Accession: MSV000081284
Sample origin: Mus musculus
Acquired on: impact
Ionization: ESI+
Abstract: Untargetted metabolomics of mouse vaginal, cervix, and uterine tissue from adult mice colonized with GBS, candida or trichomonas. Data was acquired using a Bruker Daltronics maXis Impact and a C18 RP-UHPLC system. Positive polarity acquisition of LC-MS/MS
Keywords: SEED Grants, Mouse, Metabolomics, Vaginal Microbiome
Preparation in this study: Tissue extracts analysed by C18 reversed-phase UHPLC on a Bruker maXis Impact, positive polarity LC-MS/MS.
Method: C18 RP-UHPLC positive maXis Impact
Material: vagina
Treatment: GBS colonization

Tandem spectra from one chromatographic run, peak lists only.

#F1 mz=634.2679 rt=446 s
142.9382(4)
184.0735(3)
204.0292(19)
311.2947(100)
312.2986(18)
313.2999(2)
368.3508(17)
369.3584(3)
508.2587(2)
510.2847(37)
511.2922(14)
512.2814(3)
556.2726(2)
634.2670(45)

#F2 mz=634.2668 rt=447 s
142.9384(11)
184.0724(8)
204.0304(20)
308.0108(4)
311.2942(100)
312.2971(23)
368.3530(18)
369.3521(4)
510.2813(44)
511.2899(9)
512.2819(6)
556.2740(4)
634.2654(53)

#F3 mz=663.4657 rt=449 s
184.0732(6)
204.0279(3)
305.9883(1)
311.2954(5)
368.3535(3)
504.2650(2)
532.3279(1)
663.4648(100)

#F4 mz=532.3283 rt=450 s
102.0920(12)
311.2946(100)
312.2978(24)
313.3002(3)
408.3442(7)
532.3284(34)

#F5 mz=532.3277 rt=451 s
102.0920(13)
206.0681(2)
222.0411(3)
311.2943(100)
312.2975(22)
408.3435(6)
532.3291(33)

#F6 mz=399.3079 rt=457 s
124.9980(2)
163.0168(2)
175.0165(2)
297.2762(2)
307.1783(2)
311.1876(1)
311.2954(6)
319.1920(2)
329.1987(1)
331.2153(3)
337.2040(11)
338.2095(2)
339.2274(1)
399.3075(100)

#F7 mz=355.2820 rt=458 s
285.1725(13)
303.1830(48)
304.1875(5)
317.1761(16)
321.1954(6)
335.1849(16)
336.1933(7)
355.2813(100)

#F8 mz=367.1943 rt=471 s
105.0012(3)
123.0110(6)
137.0272(3)
193.0397(4)
205.0369(4)
209.0485(5)
215.0608(4)
227.0597(8)
231.0657(3)
237.0839(4)
249.0790(4)
255.0849(3)
267.0939(5)
289.1098(4)
300.8838(3)
313.2002(3)
367.1934(100)

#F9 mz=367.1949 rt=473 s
227.0569(6)
228.0671(4)
300.8871(10)
313.2056(6)
331.2159(4)
338.2389(21)
367.1958(100)

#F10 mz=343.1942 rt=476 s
93.0689(2)
110.9761(2)
121.1021(2)
123.0132(4)
146.9977(3)
148.0059(2)
189.0451(4)
193.0531(2)
201.0414(6)
211.0631(5)
215.0566(2)
263.0952(3)
343.1943(100)

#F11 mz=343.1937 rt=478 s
129.9928(3)
181.0517(4)
211.0637(3)
213.0783(3)
229.0730(6)
331.2126(3)
343.1939(100)

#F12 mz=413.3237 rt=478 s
311.2946(100)
312.2978(20)
313.3000(3)
331.2118(3)
339.2196(3)
413.3232(69)

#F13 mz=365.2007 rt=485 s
300.8857(4)
319.1938(17)
320.2027(4)
337.2051(100)
338.2072(14)
355.2179(11)

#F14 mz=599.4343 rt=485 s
319.1945(15)
320.1956(3)
337.2045(100)
338.2085(16)
339.2073(3)
355.2165(10)
356.2203(5)

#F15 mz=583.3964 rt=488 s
402.8396(6)
519.2498(6)
580.8820(5)
583.3937(100)

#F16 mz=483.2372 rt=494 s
142.9382(100)
144.9350(9)
160.9526(10)
341.3022(7)
342.8832(6)
345.2387(13)
483.2364(93)

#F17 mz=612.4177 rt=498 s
301.2119(7)
331.2124(4)
339.2911(3)
340.2886(5)
345.2368(5)
371.2471(6)
373.2564(4)
609.3599(4)
609.4702(5)
612.4137(100)

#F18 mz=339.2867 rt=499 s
295.1949(17)
296.1521(5)
313.2057(35)
314.2088(6)
331.2160(100)
332.2174(18)
337.1024(15)
337.2688(5)
339.2880(17)

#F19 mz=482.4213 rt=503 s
85.0289(31)
109.1008(8)
142.9379(100)
423.3491(10)
479.3170(20)
479.3690(9)
480.3146(21)
480.5497(36)
482.4173(99)

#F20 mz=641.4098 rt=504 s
283.2645(8)
301.2123(4)
311.2937(3)
322.8672(2)
339.3346(2)
638.3774(2)
639.3912(23)
641.4063(100)

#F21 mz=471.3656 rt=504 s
251.0458(6)
307.1122(9)
468.5371(16)
471.3651(100)

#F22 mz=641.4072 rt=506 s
283.2593(5)
311.2955(2)
339.2206(6)
560.3575(2)
638.3855(4)
639.3898(24)
641.4080(100)

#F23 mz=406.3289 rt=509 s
184.0726(7)
264.2682(4)
321.2110(15)
339.2216(100)
340.2261(17)
357.2329(33)
360.3252(7)
406.3283(6)

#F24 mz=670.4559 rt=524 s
184.0735(5)
283.2647(3)
490.8211(3)
670.4561(100)

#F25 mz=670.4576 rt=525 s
311.2954(2)
490.8075(2)
670.4583(100)

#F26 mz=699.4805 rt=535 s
158.9649(7)
184.0739(11)
226.9488(10)
288.9240(5)
302.1740(4)
311.2946(21)
312.2992(9)
339.2899(15)
427.3153(9)
505.3663(5)
696.6456(7)
697.6557(6)
699.4807(100)

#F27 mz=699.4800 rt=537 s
184.0740(5)
226.9503(4)
311.2948(36)
312.2974(6)
339.2886(5)
540.7898(3)
558.7960(3)
696.6458(6)
697.6624(7)
699.4783(100)

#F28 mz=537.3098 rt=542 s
534.3177(15)
535.3230(7)
537.3119(100)

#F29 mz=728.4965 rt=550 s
148.9983(4)
184.0739(32)
185.0751(3)
337.2747(4)
339.2903(8)
458.8575(3)
480.8212(3)
498.8326(3)
500.8036(2)
725.4465(3)
725.5343(5)
726.5002(2)
728.4997(100)

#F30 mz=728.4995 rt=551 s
184.0721(28)
337.2675(6)
338.2757(3)
339.2965(7)
458.8496(2)
618.7590(3)
728.4979(100)

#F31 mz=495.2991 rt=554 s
90.9773(11)
158.9644(14)
184.0725(5)
226.9520(12)
360.8543(4)
400.8470(7)
402.8482(4)
492.5550(5)
495.2999(100)

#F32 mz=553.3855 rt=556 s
415.2841(7)
460.8056(4)
550.6288(12)
551.3614(5)
551.6340(8)
553.3837(100)

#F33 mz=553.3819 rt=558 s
169.9876(4)
322.8724(4)
415.2811(5)
550.6285(17)
551.3555(4)
551.6331(5)
553.3823(100)

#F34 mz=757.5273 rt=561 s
86.0980(3)
124.9999(3)
146.9809(20)
184.0735(100)
185.0755(4)
551.5035(9)
552.5029(4)
573.4829(10)
574.4866(5)
697.4750(13)
698.4896(5)
757.5234(56)

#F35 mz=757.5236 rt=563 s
86.0985(2)
146.9815(23)
184.0729(100)
185.0772(4)
226.9517(2)
551.5070(7)
552.5054(4)
573.4852(7)
574.4941(4)
697.4794(10)
698.4857(5)
757.5227(54)

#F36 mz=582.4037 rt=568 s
222.9045(3)
226.9501(4)
240.9174(5)
308.9029(8)
309.9074(2)
312.8737(4)
330.8871(5)
348.9012(4)
370.8818(3)
398.8711(3)
582.4044(100)

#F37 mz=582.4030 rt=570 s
226.9482(4)
240.9203(5)
242.9260(3)
308.9061(5)
312.8826(3)
330.8840(7)
348.8961(3)
422.8321(3)
450.8183(2)
582.4027(100)

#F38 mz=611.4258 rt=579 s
104.1089(5)
184.0748(24)
184.8898(3)
283.2585(3)
362.8268(6)
472.3431(3)
608.4655(7)
609.4077(4)
611.4260(100)

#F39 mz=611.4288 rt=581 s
104.1078(2)
184.0749(8)
322.8680(2)
344.8200(2)
402.8235(2)
608.4742(3)
609.4732(3)
611.4257(100)

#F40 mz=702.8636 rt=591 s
90.9781(7)
158.9610(10)
184.0746(7)
226.9518(100)
294.9415(5)
362.9262(13)
430.9086(6)
678.1238(5)
678.4567(5)

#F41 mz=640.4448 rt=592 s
240.9210(4)
255.2296(3)
283.2623(11)
284.2656(6)
311.2940(7)
322.8630(4)
390.8511(4)
391.8500(3)
430.8445(4)
638.7535(3)
640.4457(100)

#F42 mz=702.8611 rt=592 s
158.9642(32)
226.9503(100)
294.9392(7)
362.9284(17)
430.9108(5)
678.4578(8)
678.7792(7)

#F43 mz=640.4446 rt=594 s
240.9189(3)
255.2320(4)
265.9630(2)
283.2623(10)
311.2942(4)
322.8680(2)
362.8567(3)
390.8526(2)
528.7930(2)
638.7553(3)
640.4470(100)

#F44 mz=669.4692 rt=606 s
90.9767(3)
158.9644(6)
226.9507(21)
265.9615(7)
352.8340(5)
669.4682(100)

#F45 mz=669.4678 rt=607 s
90.9778(3)
129.9872(3)
158.9640(10)
197.9762(2)
226.9501(17)
265.9615(3)
311.2961(3)
352.8320(3)
649.0975(2)
667.9372(2)
669.4680(100)

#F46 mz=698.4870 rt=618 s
90.9743(6)
158.9644(33)
218.9207(6)
226.9507(93)
294.9399(7)
311.2967(5)
362.9253(10)
698.4884(100)

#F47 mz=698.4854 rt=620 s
90.9761(10)
158.9646(25)
218.9181(4)
226.9518(91)
294.9371(5)
311.2990(5)
362.9236(13)
430.9091(4)
698.4883(100)

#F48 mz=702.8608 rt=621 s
90.9763(6)
158.9650(22)
226.9510(100)
227.9534(3)
294.9380(6)
362.9272(16)
430.9176(2)
698.9884(9)
699.4939(23)
699.9887(6)
700.4925(2)

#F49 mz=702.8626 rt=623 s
90.9775(10)
158.9640(35)
226.8806(2)
226.9507(100)
227.9562(4)
294.9383(8)
362.9292(16)
363.9345(2)
430.9152(7)
698.9866(7)
699.4959(20)
699.9390(3)
699.9969(9)
700.4910(5)

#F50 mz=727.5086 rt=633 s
158.9652(5)
216.9247(6)
226.9522(8)
458.8418(3)
648.5594(9)
649.5632(6)
685.4326(5)
727.5127(100)

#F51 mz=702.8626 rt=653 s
90.9761(5)
158.9643(21)
226.9508(100)
227.9558(5)
228.9544(2)
265.9603(3)
294.9409(8)
362.9258(16)
430.9128(7)

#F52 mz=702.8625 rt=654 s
90.9772(5)
158.9645(25)
226.9509(100)
227.9542(4)
265.9634(4)
294.9384(4)
362.9264(13)
430.9109(4)

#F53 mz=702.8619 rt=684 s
90.9775(6)
158.9639(24)
226.9517(100)
227.9538(4)
265.9603(4)
294.9388(8)
362.9253(13)
430.9142(7)

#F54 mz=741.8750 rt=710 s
90.9787(8)
129.9884(11)
158.9632(29)
197.9747(10)
200.9549(4)
226.9509(78)
227.9546(5)
265.9618(100)
266.9668(6)
294.9386(9)
362.9294(14)
401.9363(15)
430.9215(6)
469.9241(11)
556.8143(4)

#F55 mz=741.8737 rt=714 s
90.9765(15)
129.9893(20)
158.9635(28)
197.9744(10)
198.9618(5)
226.9508(100)
227.9536(4)
265.9619(76)
266.9644(10)
294.9384(4)
362.9212(8)
401.9360(14)
430.9162(4)
469.9212(10)

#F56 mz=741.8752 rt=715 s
90.9774(9)
129.9883(21)
158.9643(24)
197.9725(8)
226.9507(77)
265.9612(100)
266.9681(7)
294.9381(5)
333.9482(5)
362.9228(13)
401.9338(12)
447.9123(3)
469.9231(8)

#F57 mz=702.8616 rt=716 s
90.9770(7)
158.9641(25)
226.9508(100)
227.9548(3)
294.9370(5)
362.9255(11)
430.9114(5)

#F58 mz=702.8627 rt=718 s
90.9771(9)
158.9640(26)
226.9508(100)
227.9552(3)
265.9619(3)
294.9391(5)
362.9238(13)
430.9146(7)
